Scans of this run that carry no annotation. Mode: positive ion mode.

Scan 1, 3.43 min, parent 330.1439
> 86.059=35
> 100.111=56
> 131.059=99
> 159.056=140
> 161.072=141
> 169.086=33
> 170.120=31
> 176.842=45
> 177.067=226
> 185.068=78
> 203.081=310
> 204.085=81
> 205.060=159
> 207.141=35
> 213.076=33
> 214.071=32
> 215.084=41
> 225.084=31
> 226.099=56
> 229.135=32
> 231.892=46
> 232.079=38
> 267.170=48
> 275.131=33
> 277.092=96
> 283.104=53
> 283.168=51
> 284.145=98
> 300.091=35
> 310.170=38
> 311.109=30
> 312.056=34
> 313.098=46
> 314.119=33
> 328.209=49
> 330.144=1000

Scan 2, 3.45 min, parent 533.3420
> 89.059=815
> 90.064=88
> 117.092=131
> 133.085=1000
> 144.079=155
> 149.025=144
> 166.090=292
> 177.093=95
> 177.118=225
> 188.106=147
> 193.047=540
> 199.127=208
> 210.116=147
> 221.138=203
> 232.131=129
> 237.075=505
> 238.080=104
> 254.142=125
> 263.098=82
> 265.160=99
> 283.182=107
> 287.184=79
> 295.688=82
> 301.113=77
> 502.826=90
> 516.313=278
> 516.825=171
> 517.319=77
> 519.245=277
> 524.826=501
> 525.326=322
> 527.311=204
> 527.804=110
> 531.174=77
> 531.279=125
> 533.342=103

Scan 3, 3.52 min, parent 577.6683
> 89.059=160
> 133.086=146
> 155.102=55
> 177.112=41
> 179.060=108
> 193.049=98
> 206.071=1000
> 207.071=147
> 224.080=167
> 237.034=79
> 237.076=78
> 243.056=153
> 243.149=53
> 252.060=820
> 253.061=57
> 255.044=79
> 261.064=192
> 262.029=63
> 273.055=89
> 280.039=90
> 281.040=54
> 286.057=89
> 298.051=357
> 355.095=594
> 491.117=65
> 503.116=47
> 563.285=46
> 568.852=82
> 569.355=52
> 571.329=104

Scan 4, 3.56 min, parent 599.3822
> 89.058=562
> 117.090=128
> 133.085=1000
> 134.089=130
> 156.072=90
> 177.112=347
> 188.111=122
> 224.085=133
> 232.130=333
> 243.149=90
> 254.142=79
> 275.116=73
> 276.155=152
> 295.693=108
> 298.168=142
> 309.188=104
> 317.698=74
> 320.181=118
> 373.174=86
> 490.713=81
> 582.352=149
> 582.873=91
> 583.354=74
> 590.873=832
> 591.374=544
> 591.869=380
> 592.387=94
> 593.343=474
> 596.304=116
> 596.376=75
> 596.792=95
> 597.277=146
> 597.328=176
> 597.370=109
> 599.380=702

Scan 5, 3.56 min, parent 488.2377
> 267.111=47
> 285.121=80
> 317.150=47
> 345.145=1000
> 346.146=333
> 470.224=43
> 474.353=52
> 485.307=80
> 486.312=78
> 488.240=390

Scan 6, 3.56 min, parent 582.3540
> 87.045=157
> 89.058=609
> 102.064=106
> 124.080=174
> 133.085=1000
> 134.088=106
> 146.095=130
> 157.099=115
> 166.100=96
> 175.144=91
> 177.112=561
> 180.060=91
> 193.047=121
> 199.125=214
> 206.071=189
> 207.057=289
> 212.137=166
> 221.137=542
> 224.084=166
> 225.063=104
> 243.150=265
> 251.049=115
> 261.076=96
> 286.059=168
> 287.156=125
> 303.153=104
> 357.167=106
> 360.050=102
> 492.130=91
> 521.295=100
> 579.299=898
> 579.344=306
> 580.208=96
> 580.299=454
> 580.361=187
> 582.362=140

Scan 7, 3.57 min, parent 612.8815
> 89.059=562
> 133.085=767
> 166.090=118
> 175.093=82
> 177.112=490
> 188.104=91
> 199.126=202
> 221.138=235
> 224.080=106
> 230.154=106
> 243.152=144
> 265.162=166
> 274.181=88
> 276.167=88
> 285.162=87
> 289.160=96
> 339.711=105
> 343.165=301
> 344.173=144
> 345.180=114
> 468.249=849
> 469.253=281
> 519.774=88
> 591.326=93
> 592.263=150
> 593.330=429
> 594.337=253
> 604.364=90
> 605.367=87
> 609.334=297
> 610.312=155
> 610.341=126
> 611.187=103
> 611.249=142
> 611.340=1000
> 612.884=292

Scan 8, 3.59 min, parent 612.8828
> 89.059=1000
> 90.062=110
> 103.037=96
> 133.086=590
> 144.078=117
> 165.056=83
> 175.095=140
> 177.114=344
> 178.119=107
> 199.127=113
> 207.056=107
> 210.114=120
> 215.140=107
> 219.122=83
> 221.139=183
> 243.151=196
> 254.135=110
> 271.135=103
> 274.183=112
> 295.688=96
> 301.161=90
> 329.145=85
> 330.160=108
> 344.174=247
> 359.164=134
> 468.253=330
> 469.255=159
> 560.841=95
> 593.335=278
> 594.326=137
> 595.351=103
> 604.335=90
> 610.237=98
> 611.246=186
> 611.335=338
> 612.883=139

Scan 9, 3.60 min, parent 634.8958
> 87.043=224
> 89.059=1000
> 113.056=94
> 133.083=511
> 150.059=117
> 167.066=114
> 177.107=213
> 181.110=105
> 204.066=94
> 210.118=211
> 221.139=419
> 243.153=251
> 252.177=121
> 254.137=87
> 265.166=222
> 279.152=90
> 287.690=105
> 297.115=90
> 301.168=101
> 345.148=202
> 354.137=90
> 371.215=94
> 372.239=105
> 377.220=92
> 378.094=99
> 397.284=94
> 401.169=85
> 415.119=108
> 616.258=99
> 619.270=96
> 626.384=123
> 626.879=117
> 632.316=105
> 632.370=92
> 633.286=114
> 633.327=110

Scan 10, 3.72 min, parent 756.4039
> 89.057=195
> 109.097=111
> 121.024=145
> 126.088=115
> 140.085=118
> 149.020=232
> 155.072=131
> 171.074=168
> 175.080=118
> 177.110=374
> 193.048=741
> 212.113=111
> 232.077=162
> 237.073=249
> 254.061=104
> 269.200=125
> 277.093=212
> 287.171=104
> 340.136=125
> 363.188=108
> 370.095=118
> 376.146=111
> 428.153=135
> 433.213=135
> 452.209=115
> 473.172=108
> 547.186=115
> 596.272=128
> 647.377=131
> 686.232=111
> 693.240=121
> 736.947=131
> 737.445=145
> 752.491=115
> 754.804=108
> 756.402=1000

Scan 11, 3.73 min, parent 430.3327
> 97.101=78
> 123.081=84
> 125.089=80
> 128.072=135
> 137.101=74
> 145.104=74
> 147.080=104
> 150.086=68
> 161.137=78
> 171.105=70
> 182.972=82
> 187.122=70
> 187.150=78
> 199.110=80
> 213.042=74
> 216.140=70
> 259.062=68
> 263.842=70
> 271.206=110
> 273.126=80
> 273.160=74
> 273.223=151
> 284.218=78
> 299.153=82
> 301.159=78
> 329.753=88
> 348.657=72
> 354.979=70
> 372.181=191
> 407.136=82
> 411.854=74
> 412.154=72
> 413.269=94
> 428.266=118
> 428.310=110
> 430.333=1000

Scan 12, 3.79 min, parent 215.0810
> 81.073=49
> 123.117=33
> 135.118=37
> 144.071=36
> 145.047=27
> 159.064=90
> 168.136=40
> 170.065=49
> 171.056=64
> 172.077=39
> 200.061=241
> 201.053=39
> 209.047=37
> 213.066=51
> 215.083=1000

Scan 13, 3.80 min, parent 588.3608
> 121.031=115
> 133.065=100
> 145.096=109
> 147.102=196
> 151.112=100
> 169.119=215
> 173.091=103
> 182.078=153
> 187.128=128
> 195.085=115
> 197.135=125
> 215.147=140
> 236.089=118
> 253.173=118
> 326.096=112
> 343.168=178
> 345.089=106
> 355.073=118
> 366.138=171
> 388.115=122
> 426.208=125
> 494.289=106
> 498.031=109
> 507.328=128
> 525.324=193
> 530.044=109
> 546.270=115
> 570.303=134
> 572.378=118
> 585.270=103
> 585.316=134
> 586.052=122
> 586.275=171
> 586.335=162
> 586.728=106
> 588.362=1000

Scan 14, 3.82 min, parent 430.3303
> 101.957=66
> 105.034=52
> 110.069=62
> 119.068=57
> 122.097=50
> 128.069=159
> 149.011=50
> 154.959=52
> 163.116=55
> 171.093=69
> 214.116=64
> 224.118=73
> 235.040=52
> 243.206=62
> 246.111=90
> 252.123=57
> 263.047=76
> 263.204=52
> 285.102=52
> 288.929=57
> 291.197=50
> 293.141=55
> 301.101=76
> 302.132=69
> 315.686=76
> 319.055=68
> 332.045=50
> 363.088=75
> 371.202=66
> 388.223=80
> 394.268=52
> 411.327=68
> 427.710=61
> 428.206=66
> 428.312=201
> 430.327=1000

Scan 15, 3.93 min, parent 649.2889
> 185.137=49
> 207.056=86
> 225.068=43
> 247.047=388
> 248.050=83
> 265.061=57
> 421.223=47
> 425.231=1000
> 426.233=285
> 427.240=236
> 428.245=86
> 441.194=44
> 487.178=43
> 522.225=66
> 526.265=42
> 567.314=43
> 646.328=78
> 647.317=57
> 647.408=51
> 649.281=44

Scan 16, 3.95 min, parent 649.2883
> 80.055=42
> 89.055=49
> 116.069=64
> 155.073=45
> 173.138=41
> 225.071=54
> 247.048=322
> 248.047=69
> 267.086=45
> 321.131=40
> 425.229=1000
> 426.229=192
> 427.239=214
> 428.256=108
> 567.340=43
> 645.701=44
> 646.330=52
> 646.374=40
> 647.321=49

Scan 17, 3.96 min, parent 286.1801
> 97.106=42
> 113.061=33
> 133.064=32
> 159.071=60
> 160.072=84
> 164.111=31
> 166.090=42
> 172.072=78
> 173.079=47
> 183.064=34
> 184.078=127
> 196.111=33
> 199.101=42
> 200.105=33
> 205.086=37
> 210.099=49
> 212.195=31
> 216.095=31
> 221.186=33
> 224.116=37
> 233.067=38
> 244.283=34
> 245.053=33
> 247.038=33
> 247.062=46
> 254.085=40
> 264.075=36
> 266.150=80
> 267.106=38
> 267.156=33
> 268.167=175
> 269.074=33
> 269.173=46
> 278.225=51
> 282.352=37
> 286.178=1000

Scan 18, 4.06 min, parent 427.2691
> 93.069=56
> 109.103=32
> 117.005=38
> 117.093=245
> 119.062=40
> 137.020=51
> 137.109=34
> 161.127=33
> 175.133=86
> 203.087=32
> 213.158=34
> 231.125=36
> 233.173=62
> 236.122=37
> 273.223=48
> 283.079=50
> 309.252=32
> 337.247=78
> 351.188=35
> 355.265=74
> 370.051=39
> 373.270=39
> 374.650=42
> 379.165=35
> 383.132=32
> 385.294=37
> 390.304=104
> 409.196=51
> 410.303=43
> 411.327=36
> 424.274=40
> 425.129=41
> 425.203=42
> 425.238=73
> 425.312=81
> 427.269=1000

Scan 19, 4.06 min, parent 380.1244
> 90.063=89
> 102.998=79
> 119.083=69
> 123.085=94
> 136.062=102
> 161.126=81
> 163.071=66
> 177.064=104
> 192.077=79
> 194.061=61
> 197.067=71
> 204.073=79
> 205.114=63
> 206.081=112
> 207.065=165
> 207.092=66
> 217.072=71
> 221.138=86
> 234.086=69
> 235.046=74
> 236.135=81
> 263.081=424
> 264.085=104
> 281.095=241
> 282.099=69
> 283.090=63
> 293.078=76
> 309.095=333
> 322.201=69
> 324.383=74
> 341.278=99
> 347.676=69
> 353.197=81
> 360.172=91
> 361.251=81
> 380.124=1000

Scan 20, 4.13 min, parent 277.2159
> 79.055=130
> 86.068=64
> 91.057=61
> 95.048=83
> 97.103=61
> 98.068=69
> 105.071=109
> 107.081=194
> 115.060=71
> 117.067=80
> 121.099=95
> 123.082=90
> 128.061=61
> 129.051=69
> 133.102=64
> 135.116=196
> 137.131=151
> 141.067=66
> 147.107=64
> 151.113=73
> 153.012=78
> 175.128=73
> 184.073=137
> 217.165=71
> 227.118=71
> 232.092=78
> 241.191=66
> 242.089=109
> 251.079=76
> 258.109=66
> 258.144=220
> 259.097=66
> 259.137=66
> 259.202=201
> 263.140=80
> 277.216=1000

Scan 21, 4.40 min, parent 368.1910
> 81.068=58
> 83.048=68
> 87.042=82
> 93.070=82
> 96.855=68
> 107.084=121
> 109.101=77
> 121.098=61
> 123.027=109
> 125.074=77
> 132.012=63
> 134.020=63
> 152.017=87
> 171.117=85
> 180.082=80
> 183.116=63
> 216.139=65
> 221.069=61
> 229.161=85
> 236.120=61
> 238.078=75
> 250.076=63
> 250.147=85
> 259.173=87
> 260.129=70
> 265.085=68
> 266.053=61
> 282.107=77
> 307.151=70
> 308.171=80
> 309.168=111
> 315.191=85
> 335.189=80
> 350.274=77
> 363.049=77
> 368.190=1000

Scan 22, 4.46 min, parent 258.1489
> 130.066=9
> 132.044=12
> 144.045=6
> 146.060=13
> 154.065=5
> 156.082=7
> 158.061=26
> 159.068=37
> 160.076=11
> 162.055=26
> 171.068=9
> 172.077=22
> 173.085=5
> 174.054=13
> 175.062=16
> 176.068=9
> 183.068=55
> 184.076=98
> 185.083=25
> 186.054=10
> 186.091=5
> 188.071=7
> 196.076=6
> 198.092=114
> 199.096=30
> 212.107=23
> 226.123=11
> 258.149=1000

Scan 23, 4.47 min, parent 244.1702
> 95.081=15
> 96.870=7
> 125.094=9
> 130.026=16
> 130.063=8
> 131.089=19
> 133.017=12
> 143.163=13
> 144.066=11
> 146.110=11
> 155.063=17
> 158.059=13
> 159.068=136
> 160.067=35
> 168.081=22
> 169.084=15
> 172.075=52
> 174.081=24
> 175.094=16
> 183.064=20
> 184.073=45
> 184.169=42
> 185.084=43
> 186.134=11
> 190.035=19
> 199.098=15
> 207.211=18
> 209.118=14
> 212.058=14
> 213.104=11
> 217.131=10
> 226.210=10
> 227.160=8
> 235.137=13
> 242.156=57
> 244.170=1000

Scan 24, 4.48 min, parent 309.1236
> 181.075=55
> 205.078=176
> 206.079=51
> 209.072=1000
> 210.077=287
> 223.087=135
> 224.093=172
> 249.103=42
> 266.107=115
> 291.108=43
> 309.124=469

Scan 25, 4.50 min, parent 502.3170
> 80.055=107
> 115.039=130
> 161.135=176
> 167.095=84
> 184.085=112
> 191.116=84
> 191.139=87
> 203.091=99
> 211.135=89
> 237.173=94
> 238.064=94
> 242.153=97
> 244.173=326
> 258.146=492
> 259.151=128
> 260.102=94
> 271.207=263
> 315.133=92
> 356.266=107
> 374.152=299
> 375.155=140
> 378.176=102
> 423.152=110
> 442.301=362
> 447.018=89
> 458.171=115
> 481.205=99
> 482.705=89
> 484.300=94
> 485.302=112
> 487.319=128
> 499.230=232
> 499.310=89
> 500.140=112
> 500.310=94
> 502.322=1000

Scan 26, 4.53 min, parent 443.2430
> 99.046=78
> 111.081=85
> 119.084=197
> 133.100=103
> 159.118=133
> 161.131=101
> 171.080=149
> 181.082=89
> 181.101=89
> 183.117=85
> 185.096=83
> 195.114=115
> 205.093=99
> 211.136=81
> 223.111=97
> 225.127=109
> 237.127=97
> 241.125=97
> 253.159=147
> 257.205=91
> 265.117=117
> 265.196=81
> 285.185=137
> 347.188=113
> 389.218=175
> 399.270=83
> 407.221=322
> 408.220=85
> 410.328=89
> 425.230=245
> 427.283=93
> 435.219=81
> 436.215=101
> 441.241=93
> 441.284=107
> 443.238=1000

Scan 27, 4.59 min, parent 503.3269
> 159.067=61
> 244.169=1000
> 245.172=181
> 260.164=767
> 261.169=136

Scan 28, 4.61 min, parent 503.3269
> 159.068=50
> 244.170=1000
> 245.173=196
> 260.165=666
> 261.168=136

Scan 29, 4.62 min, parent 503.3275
> 159.067=54
> 244.169=1000
> 245.173=182
> 260.164=699
> 261.167=126

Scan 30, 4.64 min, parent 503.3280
> 159.068=71
> 244.169=1000
> 245.173=213
> 260.164=779
> 261.167=150

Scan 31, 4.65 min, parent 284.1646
> 119.083=26
> 121.063=28
> 126.096=26
> 132.042=58
> 143.085=23
> 145.045=26
> 145.089=28
> 147.065=28
> 149.096=29
> 149.133=24
> 158.061=186
> 159.065=80
> 160.074=56
> 164.060=32
> 167.074=25
> 167.978=26
> 169.016=27
> 171.069=42
> 172.079=110
> 175.066=55
> 176.066=26
> 182.070=27
> 183.075=68
> 184.074=119
> 185.076=23
> 186.101=27
> 188.066=27
> 189.074=30
> 198.094=61
> 212.112=24
> 249.191=39
> 250.124=36
> 250.730=33
> 275.151=35
> 282.149=44
> 284.165=1000

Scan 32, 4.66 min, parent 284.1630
> 78.038=35
> 97.074=37
> 123.079=53
> 127.112=41
> 130.063=66
> 142.091=47
> 147.081=36
> 151.109=37
> 153.015=36
> 157.094=32
> 158.060=86
> 159.067=206
> 160.076=63
> 162.056=39
> 170.080=37
> 172.076=147
> 173.073=35
> 175.063=81
> 176.073=63
> 182.103=33
> 188.010=35
> 198.091=77
> 202.081=36
> 204.083=35
> 209.085=60
> 210.094=45
> 216.104=38
> 218.962=32
> 224.054=44
> 227.106=44
> 233.102=45
> 237.099=36
> 249.180=61
> 265.080=41
> 282.148=110
> 284.166=1000

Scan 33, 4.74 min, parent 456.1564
> 79.056=79
> 83.010=91
> 120.048=84
> 135.124=107
> 143.089=72
> 145.101=180
> 151.078=82
> 156.071=72
> 173.089=84
> 178.064=122
> 206.085=313
> 208.093=72
> 219.084=91
> 232.052=77
> 234.088=103
> 235.089=84
> 249.187=93
> 263.082=657
> 264.079=252
> 281.092=402
> 291.078=98
> 292.083=131
> 309.087=404
> 309.232=75
> 312.187=86
> 389.268=82
> 414.271=75
> 419.311=110
> 424.710=86
> 436.342=93
> 437.254=79
> 438.722=84
> 447.245=82
> 454.227=96
> 454.357=173
> 456.155=1000

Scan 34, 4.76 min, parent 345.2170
> 118.063=19
> 146.061=115
> 147.056=66
> 161.069=58
> 167.069=25
> 170.067=25
> 171.064=20
> 171.104=24
> 172.040=47
> 172.078=20
> 173.044=45
> 173.078=23
> 184.075=123
> 185.072=57
> 186.081=41
> 189.070=35
> 199.093=31
> 201.068=41
> 205.056=28
> 206.070=52
> 207.071=25
> 215.073=22
> 216.064=22
> 218.990=19
> 219.078=69
> 220.078=28
> 242.223=25
> 284.201=70
> 285.197=305
> 286.198=152
> 293.211=23
> 299.217=49
> 301.228=29
> 310.179=33
> 327.216=25
> 345.218=1000

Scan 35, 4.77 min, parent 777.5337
> 215.180=43
> 323.238=180
> 324.239=51
> 327.268=152
> 351.233=125
> 355.262=110
> 369.241=495
> 370.246=218
> 373.274=191
> 374.276=53
> 387.253=1000
> 388.257=398
> 389.268=295
> 390.270=107
> 391.284=339
> 392.289=79

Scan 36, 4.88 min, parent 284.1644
> 130.063=46
> 132.042=38
> 146.057=29
> 154.068=28
> 158.060=71
> 159.066=214
> 160.075=23
> 162.052=47
> 166.022=23
> 167.074=32
> 172.075=119
> 173.076=22
> 174.056=39
> 175.064=45
> 176.068=21
> 183.068=77
> 184.075=317
> 185.083=129
> 186.055=73
> 186.092=28
> 188.073=60
> 189.081=32
> 196.074=396
> 197.073=27
> 198.089=70
> 200.068=31
> 202.086=32
> 209.086=46
> 210.091=191
> 211.097=43
> 212.106=54
> 224.107=103
> 238.120=42
> 239.123=20
> 265.219=23
> 284.164=1000

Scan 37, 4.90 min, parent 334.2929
> 81.068=71
> 84.045=54
> 95.083=86
> 109.102=89
> 125.963=71
> 131.052=71
> 146.052=77
> 149.059=71
> 151.095=89
> 162.112=104
> 173.136=62
> 181.117=116
> 190.056=62
> 197.089=131
> 211.070=51
> 242.125=60
> 242.243=262
> 243.252=113
> 245.205=51
> 260.167=164
> 265.074=65
> 277.111=51
> 279.229=190
> 286.286=92
> 287.161=68
> 289.221=51
> 290.215=54
> 291.089=62
> 295.016=62
> 297.247=80
> 305.117=86
> 315.102=89
> 317.123=98
> 332.269=80
> 332.676=131
> 334.296=1000

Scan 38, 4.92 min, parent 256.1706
> 130.067=23
> 159.068=449
> 160.077=28
> 168.081=26
> 172.077=374
> 173.084=88
> 175.063=33
> 177.131=19
> 184.076=285
> 185.083=97
> 186.090=73
> 233.133=28
> 256.169=1000

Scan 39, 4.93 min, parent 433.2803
> 99.081=106
> 103.038=177
> 123.120=174
> 133.065=205
> 133.090=164
> 137.045=1000
> 137.097=109
> 149.136=116
> 151.106=99
> 157.070=96
> 159.126=123
> 172.125=106
> 181.140=130
> 183.190=126
> 184.132=164
> 189.127=150
> 201.137=102
> 205.128=140
> 221.117=106
> 226.132=113
> 240.984=116
> 245.231=126
> 271.140=99
> 275.170=119
> 297.148=99
> 321.216=123
> 355.193=99
> 355.260=273
> 373.296=140
> 395.282=102
> 409.159=106
> 413.306=113
> 415.260=195
> 417.330=167
> 430.130=177
> 433.282=925

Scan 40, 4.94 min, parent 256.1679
> 130.066=30
> 158.060=41
> 159.068=702
> 160.072=71
> 172.075=549
> 175.066=60
> 184.076=289
> 185.083=128
> 186.090=81
> 188.067=29
> 256.169=1000

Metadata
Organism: Homo sapiens
Acquired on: maXis
Preparation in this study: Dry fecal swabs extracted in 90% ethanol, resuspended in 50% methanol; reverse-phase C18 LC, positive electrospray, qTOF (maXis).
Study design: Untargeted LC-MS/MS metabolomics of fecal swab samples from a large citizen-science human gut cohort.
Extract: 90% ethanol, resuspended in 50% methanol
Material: feces
Dataset: AmericanGut3K dataset
